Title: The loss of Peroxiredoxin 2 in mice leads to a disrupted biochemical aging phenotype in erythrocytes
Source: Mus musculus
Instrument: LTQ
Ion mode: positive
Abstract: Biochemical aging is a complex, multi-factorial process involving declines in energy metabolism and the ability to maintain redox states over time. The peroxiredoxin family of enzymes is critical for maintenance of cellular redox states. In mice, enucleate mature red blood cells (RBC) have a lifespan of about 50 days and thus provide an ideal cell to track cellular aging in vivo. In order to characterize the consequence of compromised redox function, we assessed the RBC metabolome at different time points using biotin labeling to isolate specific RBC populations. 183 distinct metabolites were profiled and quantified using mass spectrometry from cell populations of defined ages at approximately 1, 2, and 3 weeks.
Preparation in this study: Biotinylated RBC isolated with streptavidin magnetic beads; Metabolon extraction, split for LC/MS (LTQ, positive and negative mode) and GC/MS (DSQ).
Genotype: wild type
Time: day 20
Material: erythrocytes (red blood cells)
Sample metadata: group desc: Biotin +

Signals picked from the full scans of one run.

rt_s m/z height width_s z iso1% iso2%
401 145.1 4.5e4 21 - - -
401 105.1 4.5e4 16 - - -
401 120.2 4.2e4 2 - - -
401 103.2 3.9e4 10 - - -
401 143.1 3.6e4 41 - - -
401 146.2 3.5e4 5 - - -
401 113.2 3.2e4 2 - - -
401 117.1 3.2e4 19 - - -
401 128.2 3.1e4 3 - - -
401 138.2 3.1e4 25 - - -
401 144.2 2.6e4 9 - - -
401 159.1 2.5e4 40 - - -
401 106.2 2.3e4 2 - - -
401 141.2 2.0e4 28 - - -
401 142.2 1.9e4 9 - - -
401 122.2 1.7e4 3 - - -
401 410.0 1.5e4 8 - - -
401 112.2 1.3e4 2 - - -
401 111.2 1.0e4 8 - - -
401 369.3 4.2e4 33 - - -
403 805.7 1.7e4 5 - - -
406 411.2 2.9e4 3 - - -
409 805.0 1.0e4 3 - - -
411 336.3 1.4e4 2 - - -
415 411.6 1.9e4 8 - - -
418 410.4 1.1e4 6 - - -
418 216.3 1.1e4 7 - - -
420 410.9 1.4e4 2 - - -
424 411.8 1.1e4 4 - - -
426 329.9 1.1e4 22 - - -
430 148.1 6.3e4 2 - - -
430 411.3 2.3e4 16 1 24 -
430 106.2 1.8e4 2 - - -
430 120.1 1.6e4 4 - - -
430 126.2 1.8e4 2 - - -
434 148.1 8.7e4 2 - - -
439 411.0 1.7e4 16 - - -
442 131.1 7.6e4 2 - - -
442 149.1 7.4e4 2 - - -
442 129.1 6.9e4 2 - - -
442 105.1 6.7e4 2 - - -
442 127.2 6.1e4 2 - - -
442 145.1 5.9e4 2 - - -
442 120.2 5.5e4 2 - - -
442 115.1 5.1e4 2 - - -
442 103.2 5.1e4 2 - - -
442 130.2 4.9e4 2 - - -
442 104.2 4.5e4 2 - - -
442 143.1 4.0e4 2 - - -
442 116.2 3.8e4 2 - - -
442 117.1 3.6e4 2 - - -
442 146.1 3.5e4 2 - - -
442 113.1 3.2e4 2 - - -
442 106.1 2.9e4 2 - - -
442 132.2 2.8e4 2 - - -
442 138.2 2.7e4 2 - - -
442 128.2 2.6e4 2 - - -
442 160.2 1.9e4 2 - - -
442 142.1 1.5e4 2 - - -
444 411.9 1.8e4 10 - - -
